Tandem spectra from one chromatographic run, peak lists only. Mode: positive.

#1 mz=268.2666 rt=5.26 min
120.9792:5
169.0467:6
194.1233:6
232.1538:5
242.0697:5
245.0936:8
248.9413:13
250.9361:7
256.1505:7
268.2647:100

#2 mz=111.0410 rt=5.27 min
74.9825:19
88.0232:100
100.0335:26
100.8748:15
101.0116:5

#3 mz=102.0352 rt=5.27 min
79.0174:15
84.9601:100
88.0265:53
100.0271:13

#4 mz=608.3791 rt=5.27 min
133.0880:6
161.1163:4
177.1116:5
191.1303:3
502.7396:3
579.3419:3
605.3669:6
605.8845:11
606.3655:5
608.3734:100

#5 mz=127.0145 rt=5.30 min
125.9826:100
126.0148:76
126.0423:62
127.0441:99

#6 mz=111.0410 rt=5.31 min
74.9772:20
79.0173:35
82.0253:14
88.0248:100
109.0413:36

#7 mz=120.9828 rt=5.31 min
84.9605:100
85.9644:4
86.0720:2
102.0572:6
102.9706:46
104.0114:7
120.9819:44

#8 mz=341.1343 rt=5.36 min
136.9203:21
154.9316:13
172.9444:15
190.9514:62
208.9640:25
240.2385:9
268.2605:21
269.2663:18
323.1236:9
341.1298:100

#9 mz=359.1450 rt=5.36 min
113.1394:4
172.9424:10
190.9559:10
193.9417:5
299.9678:4
323.1227:7
341.1303:55
342.1369:13
343.1194:4
359.1414:100

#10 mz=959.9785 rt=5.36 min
274.8825:17
608.5016:17
638.6599:15
649.2866:16
679.2346:17
710.3210:20
758.8305:16
888.3873:15
902.7156:16
959.9660:100

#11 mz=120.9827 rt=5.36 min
84.9610:100
85.9617:15
102.9709:49
102.9987:7
103.0215:2
105.0064:11
120.9811:58

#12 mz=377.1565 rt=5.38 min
305.1089:10
323.1182:9
337.0992:6
341.1306:100
342.1351:11
344.8752:8
359.1410:74
360.1461:15
361.1508:7
377.1589:26

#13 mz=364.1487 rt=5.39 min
136.9185:16
154.9353:20
172.9389:29
190.9537:64
243.1668:22
326.8664:19
341.1286:51
344.8801:34
359.1430:100
360.1460:19

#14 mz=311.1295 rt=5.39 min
142.9430:12
160.9533:6
232.8719:6
252.9271:8
268.2614:29
270.8344:7
290.8899:7
294.9119:10
309.1366:6
311.1260:100

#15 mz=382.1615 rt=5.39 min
136.9238:30
305.1184:21
323.1207:20
341.1315:100
342.1283:32
359.1428:63
360.1436:28
364.1436:20
377.1482:29
382.1563:52

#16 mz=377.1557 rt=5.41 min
154.9345:6
190.9530:13
307.1116:6
323.1193:9
341.1307:100
342.1363:9
359.1429:71
360.1508:6
361.1347:6
377.1538:40

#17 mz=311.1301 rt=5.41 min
142.9395:12
144.9410:7
174.1287:7
183.0274:7
207.1106:8
250.8732:9
268.2614:34
288.2042:8
302.1789:10
311.1271:100

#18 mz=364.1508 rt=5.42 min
136.9217:15
172.9414:15
190.9554:27
208.9682:15
341.1310:100
342.1368:17
343.1564:18
359.1429:65
360.1437:18
361.1405:12

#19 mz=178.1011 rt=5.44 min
95.1069:100
131.9975:59
155.0109:68
158.9745:96
165.1607:31
168.0259:96
168.0758:93

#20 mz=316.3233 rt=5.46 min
88.0738:6
255.2321:22
257.9554:5
286.8996:5
296.8765:5
299.9059:5
303.9353:5
305.0287:5
314.3296:6
316.3194:100

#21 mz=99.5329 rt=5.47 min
79.0202:84
88.0230:100
90.9482:12
96.0099:18
97.0308:14

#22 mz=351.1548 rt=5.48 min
193.1039:14
251.1651:17
269.1724:16
272.9359:13
287.1902:40
304.8803:12
315.1304:22
317.1348:13
333.1421:100
349.1772:33

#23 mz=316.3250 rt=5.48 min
189.0422:8
208.8185:10
216.8857:8
227.1119:8
256.2328:7
269.9228:8
290.9056:8
291.9019:7
297.8998:7
316.3223:100

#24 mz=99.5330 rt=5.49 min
79.0183:40
80.9925:1
82.0179:7
87.0052:10
88.0236:100
91.0283:15
97.0288:38

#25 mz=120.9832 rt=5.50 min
84.9606:100
102.9710:19
102.9897:15
120.9833:86

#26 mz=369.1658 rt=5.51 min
223.1403:14
268.2678:15
268.2883:10
269.1787:12
287.1853:17
315.1346:25
333.1404:52
351.1513:100
352.1559:30
369.1629:83

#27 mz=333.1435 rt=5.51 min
122.0845:22
224.1032:24
248.0892:25
293.6830:20
299.9027:22
303.0382:20
308.9342:21
331.2073:40
331.3076:26
333.1414:100

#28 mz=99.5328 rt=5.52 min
79.0190:50
87.0053:13
88.0239:100
88.1114:4
89.0259:8
97.0305:34

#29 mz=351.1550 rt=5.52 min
249.1523:4
251.1680:3
263.9248:4
269.1784:12
270.1747:3
287.1908:23
315.1326:11
333.1396:21
349.1860:6
351.1511:100

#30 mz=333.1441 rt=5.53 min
102.0898:40
107.0841:52
231.0974:56
249.1506:39
267.0814:41
276.0564:100
296.8210:49
315.1218:46
321.0310:73
331.2092:58

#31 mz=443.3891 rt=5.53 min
230.1021:13
264.0717:12
271.9221:12
322.2694:12
332.3083:12
351.1496:11
355.7125:12
405.1667:12
411.3579:78
443.3846:100

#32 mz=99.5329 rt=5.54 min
79.0194:83
88.0238:61
97.0088:14
97.0285:100

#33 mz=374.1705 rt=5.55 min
213.0730:9
255.2301:21
263.0806:10
287.1898:19
315.1285:23
333.1324:10
351.1490:100
369.1608:10
372.2227:13
372.3122:20

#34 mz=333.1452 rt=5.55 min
189.1122:14
209.1701:17
221.1477:13
264.1275:14
269.1719:23
287.1967:19
301.9201:15
321.8948:13
326.8312:14
333.1410:100

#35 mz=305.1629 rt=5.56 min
124.1176:97
186.8919:58
203.0438:74
227.0883:93
236.1029:100
249.1598:76
254.8763:62
263.1537:85
266.9508:62
303.1899:50

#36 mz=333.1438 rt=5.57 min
102.0926:12
109.1038:12
217.0737:11
251.1761:11
271.1801:12
289.8142:11
315.1251:20
316.1437:15
331.2191:15
333.1416:100

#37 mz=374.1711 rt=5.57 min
162.0223:33
256.2355:10
269.1776:9
287.1846:7
315.1292:27
333.1403:34
351.1529:100
352.1544:13
369.1627:12
372.3131:10

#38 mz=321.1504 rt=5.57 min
111.1172:16
209.0449:10
211.9535:12
214.9260:13
232.9335:20
241.9363:18
254.8732:10
309.0326:10
313.1522:9
321.1471:100

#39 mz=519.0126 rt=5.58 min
184.0748:100
270.1577:30
354.2174:28
407.7874:28
420.8297:28
498.4878:51
500.5118:37
507.4963:99
512.3027:30
517.3163:54

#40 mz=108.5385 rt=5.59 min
90.9465:35
98.5155:72
99.5308:100

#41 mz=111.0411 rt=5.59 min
88.0196:31
91.0276:100
97.0391:7
99.0074:60
100.9736:14

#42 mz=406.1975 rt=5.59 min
195.0015:5
206.9200:6
236.9883:4
241.9409:9
368.3822:4
387.1497:5
388.1857:26
389.1840:5
391.3549:5
406.1942:100

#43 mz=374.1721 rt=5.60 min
162.0218:31
269.2672:13
315.1343:16
333.1466:42
339.8519:16
346.8945:14
351.1508:100
352.1501:15
369.1676:38
372.2128:33

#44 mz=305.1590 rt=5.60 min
148.1114:9
154.9409:8
205.0912:11
242.9830:6
245.1702:7
260.9200:8
267.9225:9
275.0798:6
301.0132:7
305.1551:100

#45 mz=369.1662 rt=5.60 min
137.1474:14
162.0165:16
193.1591:12
268.2590:41
270.0433:12
321.1249:12
333.1410:41
345.9026:15
351.1540:100
369.1632:19

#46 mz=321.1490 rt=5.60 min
97.1021:13
123.0807:8
163.0227:12
169.1225:10
205.9189:11
206.1268:8
241.1077:10
252.8672:9
300.9048:14
321.1479:100

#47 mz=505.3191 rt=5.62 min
117.0907:21
165.1004:19
362.0419:17
368.8824:20
398.8573:16
430.8501:17
482.4761:19
485.3301:18
503.3210:81
505.3181:100

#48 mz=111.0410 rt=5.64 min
74.9761:29
82.0197:49
88.0239:79
97.0301:100
100.1014:20

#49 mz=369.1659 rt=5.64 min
233.0717:7
268.2644:8
315.1293:28
316.1311:4
333.1407:28
334.1438:7
351.1500:100
352.1535:18
353.1535:5
369.1647:39

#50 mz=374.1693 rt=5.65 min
269.1893:10
333.1501:20
346.1761:11
351.1536:100
352.1482:17
353.2050:11
358.3600:11
360.6559:12
369.1606:48
370.1649:10

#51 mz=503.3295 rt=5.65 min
133.0888:14
199.1506:18
350.1823:17
400.8543:23
468.3631:24
498.4867:15
500.2823:16
501.2973:25
501.7641:18
503.3265:100

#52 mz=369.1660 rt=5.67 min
268.2677:7
294.2858:5
315.1306:15
316.1377:8
333.1423:25
351.1500:100
352.1531:7
353.1519:12
367.2394:6
369.1639:50

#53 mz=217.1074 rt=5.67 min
97.1011:5
174.9722:6
191.0884:8
194.0033:5
217.1058:100

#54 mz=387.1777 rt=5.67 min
167.0624:19
292.9044:15
315.1322:17
333.1403:21
351.1506:100
352.8688:16
369.1620:90
369.2126:17
370.1642:18
387.1732:33

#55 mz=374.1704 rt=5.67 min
101.0962:14
181.1073:15
315.1324:17
333.1360:32
337.1387:15
351.1510:100
352.1588:16
355.1463:26
369.1600:59
371.1672:14

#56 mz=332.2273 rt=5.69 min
120.0824:19
148.0707:11
166.0866:21
179.0397:11
229.1884:10
246.0311:9
271.2035:100
278.8759:11
292.0471:10
308.9030:12

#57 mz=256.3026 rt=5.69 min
169.0193:2
195.1376:3
198.9161:3
217.1284:3
218.9307:2
230.9661:1
234.9360:3
236.9444:2
243.1213:4
256.2989:100

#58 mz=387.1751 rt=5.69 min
277.9238:16
315.1266:25
332.8502:18
333.1409:43
351.1506:100
352.8773:16
368.8792:33
370.1617:16
370.8790:15
387.1709:39

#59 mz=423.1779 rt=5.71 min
320.2943:14
321.2985:5
322.3136:6
351.1319:7
369.1426:15
387.1659:4
405.1630:67
406.1713:6
407.1588:4
423.1718:100

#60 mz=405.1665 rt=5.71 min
205.9133:6
222.9811:7
241.9464:6
277.0058:6
351.1273:21
352.1273:8
369.1341:21
387.1506:21
388.9017:5
405.1637:100

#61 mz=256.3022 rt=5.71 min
76.0790:5
97.1061:5
109.0977:3
203.1728:3
205.0587:3
216.1227:4
236.9536:5
249.9413:6
252.9517:4
256.3002:100

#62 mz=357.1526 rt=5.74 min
174.9692:42
256.8819:48
282.2823:100
289.0618:54
289.8868:42
290.8934:42
320.8907:42
327.8755:46
348.0340:93
354.9071:45

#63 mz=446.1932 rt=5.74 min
298.1799:20
351.1258:19
369.1402:29
387.1517:21
405.1585:42
423.1731:100
424.1808:30
425.1731:25
428.1763:64
429.1798:18

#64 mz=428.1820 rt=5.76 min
298.2067:13
352.1377:13
387.1541:40
405.1623:97
406.1560:18
407.9953:16
409.1560:18
423.1714:62
424.1768:22
428.1758:100

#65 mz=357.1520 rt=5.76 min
226.8964:38
235.8986:38
282.2821:78
290.9050:54
303.0164:38
308.9050:43
312.8726:41
341.2704:39
355.1496:100
355.3661:78

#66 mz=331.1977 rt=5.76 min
203.1365:29
232.8515:23
253.2118:36
262.1865:22
309.1733:23
310.9030:25
312.1684:26
313.1854:54
329.1653:23
331.1970:100

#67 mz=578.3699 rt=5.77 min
89.0639:13
115.0759:14
117.0930:26
277.1095:16
380.8542:16
434.2127:14
552.7599:14
575.8580:18
575.9263:17
578.3665:100

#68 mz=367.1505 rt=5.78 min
225.1565:22
241.1470:15
261.1720:44
269.1788:15
277.1555:15
287.1884:45
305.2013:47
313.0545:15
321.1211:17
367.1495:100

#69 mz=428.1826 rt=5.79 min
222.9802:14
277.0057:21
351.1290:16
369.1448:19
405.1619:100
406.1669:21
410.1724:15
423.1696:48
424.1803:15
428.1781:45

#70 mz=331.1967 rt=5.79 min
153.9922:13
219.0253:15
222.9734:12
253.2124:100
290.8960:16
300.9258:18
311.3117:15
312.1726:17
314.2003:18
314.8648:12

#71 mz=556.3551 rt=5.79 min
131.1036:12
215.1334:11
340.8865:10
395.7245:11
398.7237:11
414.0987:12
444.2035:13
536.7972:11
550.7029:11
556.3480:100

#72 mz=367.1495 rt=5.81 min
241.1468:35
243.1629:48
259.1557:95
261.1731:100
269.1837:30
279.1851:28
287.1869:82
305.2020:76
321.1165:35
337.3455:32

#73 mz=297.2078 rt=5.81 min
105.0681:10
183.1396:9
235.1668:11
236.0248:9
238.8842:11
239.2374:13
278.9062:8
278.9345:13
279.2377:12
297.2083:100

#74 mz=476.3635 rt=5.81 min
191.1030:42
199.1302:46
215.1263:76
218.1374:61
262.9204:36
318.2263:49
321.2164:38
334.2209:54
342.1248:42
476.3612:100

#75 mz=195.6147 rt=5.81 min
109.1029:93
158.9904:100
172.9640:65
176.9816:100
177.1070:67
178.9438:41
184.1038:67
193.9585:87

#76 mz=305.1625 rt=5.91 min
109.0981:7
127.0745:7
214.1410:8
218.9415:9
225.0099:8
232.8938:10
262.9153:9
287.0904:8
303.1890:9
305.1588:100

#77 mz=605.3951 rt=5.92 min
147.1021:3
162.1219:3
187.0984:3
325.7245:2
350.9216:3
481.1993:3
485.1779:3
528.2970:3
575.7214:3
605.3868:100

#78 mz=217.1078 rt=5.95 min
157.0838:9
170.9920:7
173.0901:9
175.8327:3
196.1217:17
197.9877:12
199.0694:7
200.1958:7
217.1043:100

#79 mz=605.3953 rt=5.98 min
177.1113:3
251.0882:2
283.1763:2
333.1980:2
349.0297:2
405.2118:2
417.8208:3
521.9356:2
603.3986:3
605.3871:100

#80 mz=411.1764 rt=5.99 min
225.1501:7
241.1493:7
243.1622:16
269.1832:7
279.1836:8
331.2142:28
332.2181:10
349.2248:14
393.1646:20
411.1731:100

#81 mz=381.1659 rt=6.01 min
225.1545:8
243.1655:27
261.1747:39
283.1983:9
301.2039:50
302.2068:10
319.2197:21
337.2203:9
363.1513:11
381.1612:100

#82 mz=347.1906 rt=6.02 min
120.9575:8
199.0169:7
267.2292:100
268.2327:27
283.9509:8
293.8574:10
293.8980:7
326.0562:8
335.0652:10
345.3209:9

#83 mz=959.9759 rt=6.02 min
272.8748:68
379.2245:62
435.2855:60
568.6867:63
702.7227:62
758.5084:66
810.0395:66
818.0758:100
899.0891:69
957.9806:84

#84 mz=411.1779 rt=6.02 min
147.1151:64
233.9567:63
245.1098:55
247.1409:57
259.1514:61
287.1902:73
331.2123:100
358.4100:83
404.8965:66
409.2368:67

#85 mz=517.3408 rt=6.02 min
90.9752:8
261.1172:6
311.3092:7
454.9228:6
492.4837:7
498.5018:9
498.9179:6
507.5190:8
510.0015:6
517.3360:100

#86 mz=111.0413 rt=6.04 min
88.0241:29
90.5263:29
99.5334:100
108.0182:22
108.5368:25

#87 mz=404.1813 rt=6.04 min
241.1362:4
283.2619:99
284.2681:35
381.1664:11
384.1608:4
396.6908:4
399.1767:11
399.3921:4
402.1719:8
402.3578:100

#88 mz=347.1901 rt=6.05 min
214.9223:10
217.0500:11
260.9223:13
267.2281:100
268.2332:15
281.8901:15
309.1833:11
326.1270:12
334.7205:11
334.8843:12

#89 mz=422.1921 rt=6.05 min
272.1234:12
287.2039:11
301.2020:22
302.2092:15
322.3096:100
381.1596:26
399.1690:48
400.1888:10
402.1737:10
403.1206:10

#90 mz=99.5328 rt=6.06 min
79.0186:100
83.9369:7
88.0246:25
97.0300:50

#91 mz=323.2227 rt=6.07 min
99.1076:8
155.1454:9
163.0346:15
251.0820:10
263.9173:10
277.0965:13
298.1753:9
302.1916:9
312.1672:29
323.2196:100

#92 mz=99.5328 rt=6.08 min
79.0183:100
79.0461:35
88.0238:89
90.0852:16
96.0096:24
97.0285:95
97.1229:4

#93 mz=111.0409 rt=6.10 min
79.0224:24
87.0037:29
90.5273:55
98.5132:24
99.5312:100
108.5384:59

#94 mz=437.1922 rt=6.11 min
277.0051:5
331.2159:5
365.1435:10
375.2416:5
383.1593:5
401.1691:11
419.1773:65
420.1819:12
421.1790:5
437.1884:100

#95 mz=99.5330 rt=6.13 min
79.0179:95
88.0253:100
97.0308:59

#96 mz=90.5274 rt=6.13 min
74.9747:10
79.0179:33
88.0240:100

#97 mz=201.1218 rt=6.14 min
113.9873:81
160.9719:26
184.0878:19
191.0277:100
193.9443:84

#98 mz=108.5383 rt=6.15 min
81.5248:20
86.5282:21
88.5076:25
89.9693:18
90.5247:31
99.5343:100

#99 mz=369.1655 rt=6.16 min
136.9231:24
174.9779:16
190.9529:26
208.9587:24
268.2579:13
271.1952:12
309.2763:13
349.1858:14
367.2551:16
369.1616:100

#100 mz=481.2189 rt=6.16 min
252.0817:4
261.1778:9
305.1953:7
331.2139:8
349.2253:5
375.2440:11
401.2522:8
419.2699:16
420.2831:4
481.2166:100

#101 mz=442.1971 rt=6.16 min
177.1131:22
220.9719:24
363.3088:100
381.2769:29
401.1674:37
419.1720:79
425.1851:23
437.1879:66
438.1906:20
442.1954:91

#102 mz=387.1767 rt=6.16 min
136.9182:15
172.9445:14
190.9611:11
225.8738:11
255.1183:12
352.8657:10
368.1948:10
369.1620:100
370.1666:15
385.0290:13

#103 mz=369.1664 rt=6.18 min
136.9260:21
154.9353:27
190.9541:72
208.9631:23
272.1503:20
308.9047:21
345.2080:26
351.1408:21
367.2454:19
369.1642:100

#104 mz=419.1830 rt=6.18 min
222.9698:7
240.9862:8
277.0099:11
365.1434:17
366.1485:8
383.1586:20
384.1598:8
401.1649:48
417.2537:7
419.1810:100

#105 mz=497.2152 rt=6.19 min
188.1000:10
190.9853:11
210.9580:18
272.9521:14
275.1179:26
276.1125:10
293.1258:24
305.0712:11
401.2607:10
497.2093:100

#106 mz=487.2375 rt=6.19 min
163.0735:6
360.1492:7
367.2756:6
407.3318:14
408.3264:7
411.2994:8
423.1999:7
463.5190:8
472.8467:7
487.2308:100

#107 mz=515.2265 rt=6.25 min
236.9370:12
239.0957:30
257.1062:16
272.9553:14
275.1156:36
293.1267:56
323.0927:17
497.2117:100
498.2259:18
515.2224:73

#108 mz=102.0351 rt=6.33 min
84.8783:15
84.9614:83
84.9868:13
85.1111:4
88.0238:100
90.0200:36
97.0300:63

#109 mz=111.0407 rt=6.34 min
88.0241:100
91.1194:14
92.9446:70
96.0113:66
97.0276:84
100.0337:43

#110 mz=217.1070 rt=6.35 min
95.0862:12
146.9499:12
153.0901:12
167.0189:7
204.0596:8
205.1940:8
217.1067:100

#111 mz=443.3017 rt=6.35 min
227.0579:33
283.2655:24
284.2619:25
401.1679:40
402.1763:26
413.7104:29
419.1759:38
420.1852:31
437.1911:49
443.2959:100

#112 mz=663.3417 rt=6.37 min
125.0973:3
371.2540:3
409.3141:3
449.8163:3
506.7260:3
532.0236:3
543.3869:11
597.2761:3
653.3655:3
663.3359:100

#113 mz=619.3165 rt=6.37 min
125.1055:6
133.0881:9
327.8143:5
387.8401:6
485.1165:6
510.2634:5
612.7017:7
617.2928:6
617.3885:23
619.3109:100

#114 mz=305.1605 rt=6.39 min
95.0826:7
177.1645:7
193.1885:5
211.2043:5
216.1292:7
273.1707:6
283.0538:5
286.2495:4
286.2794:9
305.1604:100

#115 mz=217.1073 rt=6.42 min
149.0578:16
150.0223:11
167.0170:15
174.9716:9
185.0092:15
191.0382:18
195.1185:19
217.1073:100

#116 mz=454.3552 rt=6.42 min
168.1096:5
184.1384:5
197.0851:5
221.0672:5
293.8643:6
295.3254:5
433.1856:5
452.3040:6
452.3710:7
454.3487:100

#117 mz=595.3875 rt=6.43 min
243.1258:6
289.1576:6
370.7051:7
431.4604:6
447.2551:6
467.0958:7
509.2754:7
529.1003:8
589.3689:6
595.3789:100

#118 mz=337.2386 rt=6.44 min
184.1391:63
253.1027:73
272.8848:81
274.1214:84
285.8938:73
288.8927:100
306.9077:89
330.3917:64
333.1635:64
335.1642:73

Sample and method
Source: Homo sapiens
MS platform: maXis
Extract: ethanol-water 1:1
Clinical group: healthy
Material: facial skin swab
Method: C18 reverse phase, ESI positive, maXis
Study: Shiseido skin samples
Accession: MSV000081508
